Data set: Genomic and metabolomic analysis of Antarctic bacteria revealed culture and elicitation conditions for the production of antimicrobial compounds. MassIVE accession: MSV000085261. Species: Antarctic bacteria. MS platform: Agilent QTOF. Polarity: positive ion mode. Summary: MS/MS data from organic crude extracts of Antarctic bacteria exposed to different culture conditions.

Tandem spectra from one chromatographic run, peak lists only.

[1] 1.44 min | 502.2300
{"ions": [[82.998, 43], [111.009, 62], [144.028, 89], [144.069, 66], [150.074, 47], [170.044, 87], [182.076, 55], [197.086, 56], [229.063, 100], [333.083, 83], [337.106, 67], [342.053, 92], [351.040, 94], [369.078, 64], [379.141, 62], [424.243, 46], [485.282, 45], [486.575, 48]]}

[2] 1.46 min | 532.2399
{"ions": [[116.038, 1], [161.049, 7], [170.066, 3], [199.007, 3], [257.101, 3], [278.111, 4], [335.102, 2], [378.282, 5], [391.154, 2], [415.153, 2], [417.058, 9], [449.082, 5], [490.136, 3], [514.122, 5], [514.194, 4], [517.129, 2], [527.284, 7], [532.236, 100]]}

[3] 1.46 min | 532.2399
{"ions": [[79.011, 26], [84.075, 14], [148.049, 21], [203.071, 28], [213.011, 12], [224.061, 21], [307.073, 17], [328.011, 16], [341.095, 16], [356.180, 13], [368.057, 23], [373.150, 25], [411.984, 21], [444.287, 19], [445.086, 15], [453.076, 13], [518.238, 20], [532.236, 100]]}

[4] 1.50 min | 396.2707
{"ions": [[130.041, 25], [148.075, 16], [207.114, 44], [223.008, 62], [279.100, 40], [292.059, 48], [321.126, 45], [339.129, 67], [340.104, 17], [350.068, 87], [351.150, 100], [366.067, 95], [367.057, 49], [370.117, 35], [378.170, 45], [378.201, 74], [381.114, 61]]}

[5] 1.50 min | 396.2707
{"ions": [[114.086, 69], [133.079, 62], [143.060, 82], [147.058, 66], [214.077, 77], [241.088, 86], [246.031, 66], [279.105, 100], [289.154, 70], [297.011, 58], [303.090, 76], [324.053, 68], [350.038, 37], [356.058, 39], [357.082, 70], [378.076, 95], [380.109, 40], [382.107, 76]]}

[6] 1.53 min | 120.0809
{"ions": [[53.034, 11], [55.049, 7], [65.033, 17], [66.038, 12], [67.022, 11], [67.049, 16], [69.038, 6], [77.034, 100], [78.036, 8], [79.049, 21], [81.047, 6], [91.049, 29], [92.046, 16], [94.033, 13], [94.062, 30], [102.042, 9], [103.049, 99], [104.053, 9]]}

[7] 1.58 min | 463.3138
{"ions": [[57.024, 48], [67.047, 22], [119.081, 32], [122.045, 23], [194.094, 31], [195.058, 25], [204.092, 29], [207.096, 80], [222.126, 22], [236.133, 29], [265.149, 68], [265.191, 25], [284.088, 24], [295.097, 24], [323.189, 46], [324.175, 27], [351.174, 100], [352.179, 29]]}

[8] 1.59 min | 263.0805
{"ions": [[95.038, 37], [116.037, 39], [116.056, 39], [126.036, 63], [134.035, 76], [144.048, 31], [159.066, 47], [165.020, 30], [175.055, 34], [182.039, 31], [183.033, 56], [192.064, 43], [195.075, 33], [205.063, 100], [206.070, 98], [207.076, 38], [216.058, 50], [222.064, 39]]}

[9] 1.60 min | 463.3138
{"ions": [[140.063, 2], [169.117, 1], [207.137, 1], [351.177, 1], [364.258, 1], [377.840, 2], [411.236, 1], [446.165, 1], [463.310, 100]]}

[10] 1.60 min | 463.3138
{"ions": [[107.062, 2], [208.001, 3], [211.104, 2], [219.034, 1], [222.134, 1], [305.172, 1], [315.158, 2], [334.234, 1], [344.029, 1], [351.177, 1], [376.199, 2], [392.158, 1], [409.135, 2], [431.113, 2], [446.341, 1], [448.206, 1], [449.276, 1], [463.310, 100]]}

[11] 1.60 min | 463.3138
{"ions": [[71.045, 24], [105.066, 36], [122.065, 49], [150.050, 30], [151.068, 25], [192.103, 22], [194.102, 39], [197.100, 35], [201.116, 25], [207.106, 62], [221.116, 22], [227.083, 23], [280.098, 39], [290.137, 21], [291.160, 38], [322.077, 21], [352.202, 29], [463.312, 100]]}

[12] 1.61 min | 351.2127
{"ions": [[111.110, 5], [125.095, 3], [138.050, 3], [139.105, 3], [167.068, 2], [186.084, 2], [190.083, 3], [198.064, 3], [228.101, 3], [235.116, 3], [238.222, 2], [266.121, 3], [272.146, 3], [306.090, 2], [310.202, 3], [316.185, 4], [333.196, 5], [351.210, 100]]}

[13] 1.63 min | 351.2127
{"ions": [[231.169, 2], [283.088, 1], [291.013, 1], [298.750, 1], [307.147, 1], [312.979, 1], [318.243, 2], [334.078, 3], [334.148, 1], [335.079, 2], [337.112, 1], [337.154, 1], [351.211, 100]]}

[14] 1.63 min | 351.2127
{"ions": [[84.074, 4], [138.052, 6], [152.066, 3], [156.077, 7], [188.064, 8], [193.116, 5], [195.089, 6], [200.108, 13], [220.105, 8], [232.135, 4], [236.125, 4], [275.152, 5], [289.089, 6], [316.182, 7], [322.068, 4], [333.194, 4], [336.979, 3], [351.208, 100]]}

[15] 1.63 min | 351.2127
{"ions": [[56.049, 25], [69.031, 30], [78.030, 39], [83.048, 22], [95.085, 100], [145.075, 19], [164.098, 35], [169.070, 19], [171.080, 15], [179.088, 15], [181.062, 31], [182.042, 13], [183.089, 24], [199.121, 33], [217.131, 24], [234.111, 23], [261.074, 22], [262.083, 38]]}

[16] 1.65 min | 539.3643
{"ions": [[140.064, 14], [232.072, 7], [254.067, 4], [302.077, 6], [319.095, 3], [337.089, 4], [338.236, 4], [434.351, 3], [437.327, 84], [438.332, 24], [439.330, 4], [444.152, 3], [446.737, 3], [449.327, 7], [463.350, 16], [464.354, 4], [465.345, 4], [539.361, 100]]}

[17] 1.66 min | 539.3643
{"ions": [[118.082, 16], [136.056, 12], [140.062, 23], [160.060, 11], [205.128, 14], [263.158, 11], [319.227, 15], [363.150, 11], [404.305, 55], [421.283, 13], [421.328, 21], [433.329, 28], [434.334, 21], [437.332, 100], [438.334, 48], [449.331, 50], [450.330, 25], [463.342, 22]]}

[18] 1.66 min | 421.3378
{"ions": [[72.077, 4], [85.025, 2], [117.086, 5], [232.084, 2], [236.157, 3], [241.135, 2], [269.223, 2], [277.173, 2], [299.061, 4], [300.161, 3], [305.094, 3], [307.130, 3], [331.120, 2], [367.235, 2], [404.120, 2], [404.286, 2], [406.123, 3], [421.335, 100]]}

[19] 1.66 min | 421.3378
{"ions": [[59.046, 17], [69.032, 8], [114.087, 4], [121.062, 11], [131.119, 4], [140.063, 4], [149.092, 4], [176.063, 4], [221.107, 4], [227.032, 4], [228.165, 6], [236.025, 4], [283.046, 4], [303.123, 4], [305.090, 9], [323.221, 8], [349.074, 5], [421.337, 100]]}

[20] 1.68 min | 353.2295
{"ions": [[67.010, 21], [93.024, 24], [95.033, 12], [132.997, 48], [149.027, 31], [172.058, 14], [178.980, 100], [180.042, 35], [207.062, 16], [219.074, 20], [229.971, 13], [257.005, 14], [320.027, 6], [326.102, 25]]}

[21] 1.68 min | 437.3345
{"ions": [[68.004, 64], [84.981, 21], [95.036, 27], [110.995, 28], [128.053, 33], [133.048, 28], [208.028, 25], [208.084, 51], [213.016, 31], [218.099, 48], [262.126, 25], [306.031, 21], [307.191, 22], [338.004, 38], [353.085, 29], [362.207, 100], [404.262, 30], [405.261, 22]]}

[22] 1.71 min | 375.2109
{"ions": [[118.078, 1], [131.068, 2], [169.064, 1], [202.088, 4], [218.072, 1], [286.207, 2], [295.098, 2], [299.128, 1], [322.278, 6], [330.277, 5], [339.267, 2], [339.796, 2], [344.073, 3], [347.102, 3], [348.171, 2], [359.135, 3], [360.178, 5], [375.208, 100]]}

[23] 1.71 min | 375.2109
{"ions": [[72.078, 13], [81.030, 5], [95.083, 4], [106.058, 6], [110.058, 6], [156.069, 4], [179.145, 4], [188.084, 6], [254.166, 4], [256.075, 8], [276.114, 5], [282.091, 5], [286.095, 5], [289.040, 5], [289.157, 5], [332.221, 3], [347.128, 4], [375.209, 100]]}

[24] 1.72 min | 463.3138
{"ions": [[109.065, 3], [110.057, 4], [206.103, 3], [210.095, 2], [250.132, 2], [272.103, 2], [291.171, 12], [307.195, 2], [328.046, 2], [333.182, 6], [334.168, 3], [351.186, 35], [352.183, 3], [445.213, 6], [445.305, 37], [446.308, 7], [446.329, 5], [463.316, 100]]}

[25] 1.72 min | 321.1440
{"ions": [[113.030, 4], [127.036, 4], [148.078, 1], [167.049, 2], [179.120, 3], [183.932, 3], [197.115, 57], [197.835, 1], [198.119, 10], [207.214, 2], [209.115, 31], [210.117, 3], [224.049, 6], [277.128, 2], [305.204, 2], [305.253, 2], [319.392, 1], [321.146, 100]]}

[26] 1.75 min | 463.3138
{"ions": [[121.061, 10], [194.096, 17], [202.023, 9], [251.130, 11], [293.180, 30], [307.193, 17], [325.139, 7], [333.205, 12], [351.180, 17], [352.183, 12], [353.209, 24], [407.138, 12], [420.312, 7], [445.304, 43], [446.320, 18], [447.329, 9], [448.318, 9], [463.307, 100]]}

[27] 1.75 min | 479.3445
{"ions": [[84.076, 1], [103.105, 1], [199.066, 1], [225.077, 2], [238.179, 2], [247.103, 1], [291.065, 1], [311.084, 1], [320.095, 1], [351.211, 1], [365.234, 1], [408.039, 2], [435.163, 1], [447.244, 1], [460.412, 1], [461.328, 1], [462.341, 1], [479.341, 100]]}

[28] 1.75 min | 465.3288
{"ions": [[57.065, 6], [85.081, 4], [116.066, 4], [126.053, 4], [155.078, 5], [156.103, 3], [178.041, 3], [185.042, 5], [207.104, 4], [213.159, 4], [219.166, 3], [256.981, 4], [264.062, 4], [293.177, 6], [308.153, 3], [323.184, 3], [353.197, 13], [465.325, 100]]}

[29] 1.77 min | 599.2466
{"ions": [[107.011, 3], [121.064, 3], [140.073, 4], [156.995, 5], [245.067, 2], [245.977, 2], [287.070, 1], [303.119, 4], [365.194, 2], [394.157, 4], [435.267, 5], [436.219, 2], [437.193, 46], [438.195, 20], [439.194, 2], [439.994, 2], [581.236, 1], [599.244, 100]]}

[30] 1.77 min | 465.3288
{"ions": [[105.073, 2], [126.053, 2], [167.010, 3], [167.053, 6], [260.092, 2], [308.119, 2], [318.168, 3], [323.127, 6], [333.120, 2], [334.206, 2], [353.188, 2], [393.128, 6], [395.336, 3], [401.265, 2], [422.052, 2], [450.122, 2], [463.170, 2], [465.330, 100]]}

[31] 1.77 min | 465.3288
{"ions": [[80.047, 29], [84.042, 21], [84.081, 54], [98.093, 13], [108.046, 20], [121.098, 35], [135.113, 27], [147.118, 13], [164.055, 24], [200.075, 12], [279.145, 14], [281.056, 16], [293.179, 13], [353.204, 12], [364.075, 28], [376.108, 15], [379.260, 16], [465.327, 100]]}

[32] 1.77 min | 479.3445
{"ions": [[110.967, 1], [151.147, 1], [279.037, 1], [349.245, 1], [353.174, 1], [362.128, 1], [362.223, 1], [366.059, 1], [376.149, 1], [406.173, 1], [419.151, 1], [425.297, 1], [479.343, 100]]}

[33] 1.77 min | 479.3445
{"ions": [[107.046, 1], [218.075, 1], [255.150, 1], [268.176, 1], [276.053, 1], [277.186, 2], [282.130, 1], [283.180, 2], [285.084, 1], [292.030, 1], [302.143, 3], [341.081, 1], [351.232, 2], [352.146, 1], [381.308, 2], [461.342, 1], [463.215, 1], [479.344, 100]]}

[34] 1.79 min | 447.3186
{"ions": [[62.985, 1], [155.102, 2], [318.179, 2], [336.164, 1], [358.228, 1], [406.262, 1], [433.213, 1], [447.318, 100]]}

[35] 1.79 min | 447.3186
{"ions": [[83.048, 1], [136.062, 1], [137.052, 1], [152.110, 1], [159.062, 2], [189.073, 2], [191.036, 2], [207.109, 1], [221.119, 2], [249.216, 1], [277.215, 1], [318.234, 1], [319.201, 1], [335.190, 1], [395.154, 1], [430.267, 1], [433.221, 1], [447.319, 100]]}

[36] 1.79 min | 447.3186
{"ions": [[81.066, 22], [95.031, 25], [97.097, 24], [108.043, 45], [122.056, 26], [133.100, 29], [136.060, 100], [144.043, 27], [150.092, 23], [194.102, 48], [207.106, 65], [208.122, 33], [235.136, 25], [236.146, 30], [249.155, 54], [335.187, 28], [429.300, 26], [447.318, 83]]}

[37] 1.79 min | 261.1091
{"ions": [[97.062, 3], [97.098, 3], [99.080, 5], [105.063, 1], [111.079, 3], [148.001, 2], [154.092, 1], [204.053, 1], [207.136, 2], [235.199, 2], [246.130, 2], [261.109, 100]]}

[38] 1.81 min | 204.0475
{"ions": [[77.036, 36], [79.050, 6], [91.050, 5], [103.979, 5], [104.048, 27], [115.052, 16], [116.054, 7], [118.064, 6], [121.008, 23], [130.063, 7], [132.042, 100], [133.050, 8], [134.016, 6], [148.020, 28], [149.021, 8], [164.013, 5], [169.051, 7], [188.010, 8]]}

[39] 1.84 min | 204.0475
{"ions": [[67.056, 19], [69.072, 23], [80.052, 34], [118.064, 22], [122.024, 17], [124.078, 17], [132.006, 1], [132.050, 3], [137.093, 13], [139.047, 8], [144.086, 23], [149.054, 31], [172.079, 8], [187.081, 18], [188.070, 47], [190.099, 9], [204.050, 100]]}

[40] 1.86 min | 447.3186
{"ions": [[123.113, 1], [206.079, 1], [431.304, 1], [431.956, 1], [447.319, 100]]}

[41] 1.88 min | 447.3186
{"ions": [[57.073, 5], [86.102, 3], [108.039, 3], [109.051, 3], [115.087, 5], [122.056, 18], [131.086, 4], [136.069, 5], [207.107, 22], [258.994, 4], [265.148, 8], [308.197, 5], [334.105, 4], [335.196, 34], [336.193, 9], [338.207, 4], [393.186, 3], [447.314, 100]]}

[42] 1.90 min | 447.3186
{"ions": [[326.188, 1], [354.082, 1], [386.280, 1], [447.317, 100]]}

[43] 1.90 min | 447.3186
{"ions": [[83.007, 24], [93.071, 11], [123.061, 13], [160.088, 8], [186.070, 8], [207.107, 21], [240.097, 15], [241.061, 7], [264.142, 12], [275.170, 13], [307.199, 41], [319.200, 8], [333.163, 7], [335.186, 37], [336.187, 5], [337.210, 5], [447.316, 100]]}

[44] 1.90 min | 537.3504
{"ions": [[59.049, 3], [117.086, 2], [141.100, 3], [170.083, 3], [275.144, 4], [284.118, 2], [294.202, 2], [296.082, 4], [305.057, 4], [421.305, 3], [423.302, 3], [432.137, 3], [437.331, 94], [438.338, 17], [439.347, 4], [491.144, 3], [503.202, 3], [537.348, 100]]}

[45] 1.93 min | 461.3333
{"ions": [[59.059, 10], [69.065, 5], [83.047, 9], [87.023, 6], [98.101, 12], [101.062, 9], [103.052, 10], [121.099, 7], [150.095, 7], [182.050, 6], [250.043, 7], [333.247, 12], [334.250, 6], [351.217, 12], [391.246, 19], [392.128, 11], [444.330, 9], [461.332, 100]]}

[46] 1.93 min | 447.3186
{"ions": [[86.094, 45], [109.047, 27], [130.027, 31], [137.077, 29], [140.063, 27], [144.060, 37], [152.071, 34], [155.084, 22], [263.121, 21], [269.036, 19], [319.236, 88], [320.232, 27], [329.049, 24], [337.209, 33], [351.180, 19], [431.311, 20], [433.364, 26], [447.317, 100]]}

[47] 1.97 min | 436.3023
{"ions": [[191.182, 1], [207.206, 1], [219.135, 1], [223.111, 3], [276.187, 1], [281.039, 1], [299.147, 2], [321.199, 1], [385.358, 1], [390.156, 1], [421.301, 1], [421.342, 1], [432.128, 1], [433.861, 1], [436.302, 100]]}

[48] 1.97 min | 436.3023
{"ions": [[172.172, 2], [181.149, 2], [201.139, 5], [220.170, 2], [231.126, 2], [232.091, 2], [277.204, 4], [294.113, 2], [305.066, 2], [305.211, 5], [306.095, 3], [343.052, 2], [351.122, 3], [380.177, 3], [383.229, 3], [394.302, 2], [418.226, 2], [436.299, 100]]}

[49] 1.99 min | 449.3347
{"ions": [[73.028, 16], [84.078, 29], [86.094, 47], [95.084, 19], [98.082, 21], [109.094, 18], [113.096, 44], [116.064, 15], [139.120, 45], [149.958, 34], [229.128, 12], [235.951, 32], [259.037, 21], [264.164, 14], [265.143, 21], [307.192, 5], [337.207, 18], [449.333, 100]]}

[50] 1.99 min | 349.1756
{"ions": [[75.027, 2], [109.101, 6], [113.037, 8], [123.112, 6], [167.041, 5], [207.135, 4], [225.149, 38], [226.148, 3], [237.150, 7], [247.100, 2], [260.092, 3], [263.075, 2], [278.246, 3], [295.096, 2], [322.168, 2], [324.153, 2], [333.081, 2], [349.173, 100]]}

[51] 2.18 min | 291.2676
{"ions": [[55.016, 27], [57.032, 28], [67.010, 47], [69.026, 51], [81.024, 100], [83.041, 33], [91.008, 34], [95.039, 100], [97.053, 14], [107.035, 36], [109.052, 57], [123.063, 30], [137.081, 14], [149.080, 48], [150.082, 15], [177.107, 24], [233.176, 18], [245.166, 18]]}

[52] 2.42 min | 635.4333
{"ions": [[177.085, 1], [635.435, 100]]}

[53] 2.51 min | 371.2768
{"ions": [[161.089, 100]]}

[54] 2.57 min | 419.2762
{"ions": [[52.991, 100], [55.041, 18], [69.060, 79], [82.999, 69], [97.012, 38], [111.032, 53], [112.034, 51], [155.063, 25], [171.048, 23], [199.076, 48], [293.121, 72], [294.125, 71], [333.158, 77], [347.156, 17]]}

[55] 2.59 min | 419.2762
{"ions": [[52.989, 100], [57.059, 40], [68.012, 31], [70.062, 32], [83.003, 21], [95.076, 45], [96.077, 15], [112.038, 26], [113.050, 55], [155.050, 33], [171.060, 8], [199.080, 43], [293.124, 19], [333.146, 30], [348.092, 20], [360.084, 11]]}

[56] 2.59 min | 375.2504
{"ions": [[57.063, 41], [63.033, 100], [69.060, 42], [89.048, 100], [130.050, 42], [133.075, 90], [177.098, 41], [247.747, 19], [249.096, 45], [302.191, 25]]}

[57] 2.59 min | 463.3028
{"ions": [[68.016, 36], [71.072, 77], [93.062, 21], [111.029, 50], [125.040, 31], [127.025, 100], [186.069, 30], [199.077, 47], [206.131, 21], [293.026, 27], [321.035, 26], [337.142, 25], [338.160, 2], [378.178, 39], [429.267, 6]]}

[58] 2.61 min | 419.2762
{"ions": [[52.995, 48], [57.028, 13], [57.067, 55], [68.020, 55], [69.010, 5], [69.067, 26], [83.007, 100], [83.084, 33], [103.035, 44], [105.066, 84], [171.055, 20], [208.168, 39], [213.116, 48], [251.037, 16], [376.248, 28], [379.704, 9], [403.984, 23]]}

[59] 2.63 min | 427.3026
{"ions": [[133.057, 3], [177.029, 1], [271.151, 9], [273.154, 3], [411.315, 6], [412.304, 1], [427.302, 100]]}

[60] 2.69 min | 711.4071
{"ions": [[393.300, 1], [448.322, 1], [453.344, 1], [577.847, 1], [639.325, 1], [678.899, 1], [697.573, 1], [711.410, 100]]}

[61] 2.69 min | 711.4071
{"ions": [[113.096, 1], [223.145, 1], [242.278, 1], [373.157, 1], [421.281, 1], [443.245, 1], [448.301, 1], [627.420, 1], [653.533, 1], [655.300, 1], [662.436, 1], [711.410, 100]]}

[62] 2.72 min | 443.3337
{"ions": [[73.045, 17], [113.071, 5], [126.099, 1], [139.042, 5], [147.065, 7], [149.110, 6], [165.066, 3], [195.113, 5], [207.040, 1], [213.023, 9], [319.202, 4], [324.994, 4], [341.011, 8], [399.129, 2], [443.332, 100]]}

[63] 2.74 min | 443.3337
{"ions": [[69.071, 12], [73.049, 5], [133.090, 6], [207.032, 6], [258.143, 7], [270.217, 4], [341.017, 4], [341.810, 3], [345.218, 4], [418.146, 2], [443.330, 100]]}

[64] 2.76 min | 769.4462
{"ions": [[116.995, 8], [121.106, 4], [155.100, 4], [181.119, 5], [191.145, 6], [218.921, 4], [297.122, 7], [301.207, 9], [352.109, 4], [369.241, 5], [385.169, 4], [387.144, 5], [401.178, 7], [412.169, 7], [457.320, 4], [663.445, 4], [711.396, 7], [769.447, 100]]}

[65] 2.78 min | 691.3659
{"ions": [[299.171, 3], [387.367, 5], [391.293, 2], [463.299, 4], [504.003, 2], [606.235, 2], [620.872, 2], [632.721, 3], [645.406, 3], [647.385, 3], [648.361, 4], [659.451, 2], [660.435, 2], [674.406, 2], [676.437, 3], [689.385, 4], [689.439, 1], [691.366, 100]]}

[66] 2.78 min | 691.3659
{"ions": [[55.052, 4], [134.085, 3], [134.911, 2], [193.119, 8], [393.300, 5], [407.120, 4], [452.341, 2], [472.092, 3], [553.511, 8], [607.324, 3], [647.364, 5], [648.366, 4], [663.344, 2], [673.406, 11], [675.465, 4], [677.369, 2], [689.376, 3], [691.371, 100]]}

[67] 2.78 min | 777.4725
{"ions": [[105.070, 1], [149.021, 1], [377.767, 1], [449.319, 1], [488.721, 1], [601.311, 2], [626.788, 1], [656.743, 2], [723.343, 1], [726.843, 1], [777.474, 100]]}

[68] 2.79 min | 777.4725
{"ions": [[157.114, 2], [168.075, 1], [431.333, 1], [452.349, 1], [480.112, 1], [675.562, 1], [694.245, 1], [694.379, 1], [743.467, 1], [777.476, 100]]}

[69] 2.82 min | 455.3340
{"ions": [[176.885, 1], [455.336, 100]]}

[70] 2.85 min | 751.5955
{"ions": [[751.600, 100]]}

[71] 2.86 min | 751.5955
{"ions": [[60.056, 1], [207.161, 1], [263.183, 1], [404.308, 1], [447.351, 2], [503.361, 1], [553.435, 1], [687.398, 1], [734.573, 1], [749.812, 1], [751.597, 100]]}

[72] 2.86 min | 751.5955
{"ions": [[150.088, 3], [208.143, 4], [250.172, 2], [350.262, 2], [362.263, 3], [377.283, 2], [404.322, 4], [405.324, 3], [416.205, 2], [447.347, 4], [459.351, 2], [470.172, 3], [502.371, 5], [503.372, 2], [569.421, 2], [709.584, 2], [734.581, 6], [751.595, 100]]}

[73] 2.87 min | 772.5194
{"ions": [[251.157, 4], [321.244, 9], [321.275, 3], [441.283, 11], [442.286, 5], [477.314, 11], [518.710, 3], [529.342, 8], [531.276, 6], [532.406, 5], [669.456, 8], [687.435, 3], [705.450, 6], [723.466, 8], [724.460, 6], [724.502, 4], [725.461, 3], [772.516, 100]]}

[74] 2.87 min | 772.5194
{"ions": [[107.084, 14], [133.100, 14], [165.133, 15], [237.149, 17], [383.251, 15], [423.261, 11], [463.311, 12], [481.302, 22], [481.326, 12], [482.314, 23], [495.323, 21], [651.411, 12], [687.437, 12], [705.452, 49], [706.454, 20], [723.465, 21], [724.479, 26], [772.513, 100]]}
